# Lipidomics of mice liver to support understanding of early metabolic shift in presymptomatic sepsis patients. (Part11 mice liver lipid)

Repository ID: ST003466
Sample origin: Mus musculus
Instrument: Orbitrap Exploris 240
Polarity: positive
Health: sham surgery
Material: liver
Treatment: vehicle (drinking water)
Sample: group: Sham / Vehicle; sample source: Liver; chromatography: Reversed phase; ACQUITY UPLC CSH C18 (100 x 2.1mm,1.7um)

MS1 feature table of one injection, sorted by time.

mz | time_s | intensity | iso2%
1156.402 | 917 | 4.0e5 | -
1452.459 | 917 | 2.6e5 | 90
911.656 | 918 | 1.8e5 | -
916.739 | 919 | 8.3e5 | 27
937.668 | 919 | 5.7e5 | 25
921.695 | 919 | 5.3e5 | 20
712.645 | 919 | 3.0e5 | -
717.600 | 919 | 1.8e5 | -
972.801 | 920 | 2.8e5 | 26
861.636 | 921 | 2.3e5 | -
963.684 | 922 | 1.2e6 | 29
998.817 | 922 | 6.8e5 | 25
947.710 | 923 | 1.2e6 | 23
764.676 | 923 | 6.3e5 | 16
1048.834 | 923 | 5.7e5 | 28
769.632 | 923 | 3.4e5 | -
820.738 | 923 | 3.0e5 | -
926.760 | 923 | 1.9e5 | -
992.771 | 924 | 2.2e6 | 27
942.755 | 924 | 2.0e6 | -
997.726 | 924 | 1.3e6 | 25
1013.699 | 924 | 1.3e6 | 37
1034.818 | 924 | 4.9e5 | 31
1020.801 | 924 | 4.4e5 | -
870.697 | 924 | 2.1e5 | -
792.703 | 924 | 1.7e5 | -
984.801 | 925 | 4.9e5 | -
970.786 | 925 | 4.8e5 | -
1443.006 | 925 | 4.4e5 | 41
1368.403 | 925 | 3.6e5 | 59
1366.404 | 925 | 2.3e5 | -
878.255 | 925 | 8.6e5 | -
1128.316 | 925 | 4.0e5 | 103
887.652 | 925 | 3.1e5 | -
866.723 | 926 | 7.5e5 | -
1451.995 | 926 | 3.5e5 | 52
908.770 | 926 | 2.1e5 | -
1495.950 | 926 | 2.0e5 | 38
1473.976 | 927 | 8.0e5 | 42
871.679 | 927 | 3.9e5 | -
